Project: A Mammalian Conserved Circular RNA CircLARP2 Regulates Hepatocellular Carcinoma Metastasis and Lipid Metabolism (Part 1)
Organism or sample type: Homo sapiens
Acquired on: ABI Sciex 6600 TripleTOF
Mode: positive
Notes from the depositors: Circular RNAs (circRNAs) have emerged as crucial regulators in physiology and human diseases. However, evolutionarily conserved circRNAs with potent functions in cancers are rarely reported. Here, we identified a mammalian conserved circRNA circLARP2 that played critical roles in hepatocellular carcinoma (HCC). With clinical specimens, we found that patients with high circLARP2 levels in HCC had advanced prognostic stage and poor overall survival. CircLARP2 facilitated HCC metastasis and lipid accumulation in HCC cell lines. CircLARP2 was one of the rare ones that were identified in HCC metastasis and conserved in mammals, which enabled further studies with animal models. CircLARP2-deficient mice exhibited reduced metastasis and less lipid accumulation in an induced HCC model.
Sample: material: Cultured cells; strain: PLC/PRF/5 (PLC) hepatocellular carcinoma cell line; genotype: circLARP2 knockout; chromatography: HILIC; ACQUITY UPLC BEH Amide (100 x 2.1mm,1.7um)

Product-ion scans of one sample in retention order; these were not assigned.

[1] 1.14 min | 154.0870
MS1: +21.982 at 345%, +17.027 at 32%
large (above 25% of base peak): 58.0632; 68.0200; 80.0541; 81.0681; 91.0548; 93.0542; 108.0536; 108.0842; 120.0613

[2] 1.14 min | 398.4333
large (above 25% of base peak): 74.0578; 88.0733; 89.0625; 182.0129; 198.0585; 230.2365; 248.0836; 336.3221; 336.3375

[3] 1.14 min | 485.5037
large (above 25% of base peak): 256.2662
medium (5-25%): 133.1002; 228.2387; 284.2982
small (below 5%): 312.3204

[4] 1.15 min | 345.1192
large (above 25% of base peak): 45.0341; 89.0573; 90.0600; 133.0857; 134.0894
medium (5-25%): 46.0364; 87.0412; 116.0628; 270.0799; 313.0862

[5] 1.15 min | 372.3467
large (above 25% of base peak): 70.0622; 89.0573; 89.0666; 90.0560; 133.0841; 134.0894; 266.9919; 317.1196; 354.3286; 354.3471

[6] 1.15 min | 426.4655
large (above 25% of base peak): 85.0275
medium (5-25%): 60.0829; 83.0834; 89.0560; 133.0841; 135.1165; 354.3338; 354.3497; 354.3709; 367.2601

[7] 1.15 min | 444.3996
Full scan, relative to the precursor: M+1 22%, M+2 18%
large (above 25% of base peak): 87.0399; 89.0520; 133.0825; 338.3356; 382.3636; 382.3911; 426.3783

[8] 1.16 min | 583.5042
large (above 25% of base peak): 69.0683; 79.0552; 97.0629; 105.0656; 272.2852; 274.2690; 279.2719; 279.2789; 298.3137; 316.3293

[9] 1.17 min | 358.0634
large (above 25% of base peak): 70.0669; 88.0774; 106.0878; 264.0267; 340.3572
medium (5-25%): 57.0685; 71.0868; 102.0895; 263.0162

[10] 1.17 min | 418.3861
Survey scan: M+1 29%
large (above 25% of base peak): 418.3901
medium (5-25%): 256.2642; 256.2755; 312.3158; 356.3417; 358.3552; 358.3792; 400.3625
small (below 5%): 87.0399; 109.0977

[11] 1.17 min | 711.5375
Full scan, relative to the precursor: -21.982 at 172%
large (above 25% of base peak): 274.2737; 274.2876; 302.3098; 302.3269; 330.3243; 652.4466

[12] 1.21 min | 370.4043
large (above 25% of base peak): 370.3991
medium (5-25%): 71.0857; 83.0874; 261.0216; 270.0756; 304.3145
small (below 5%): 45.0304; 67.0547; 93.0666; 95.0838
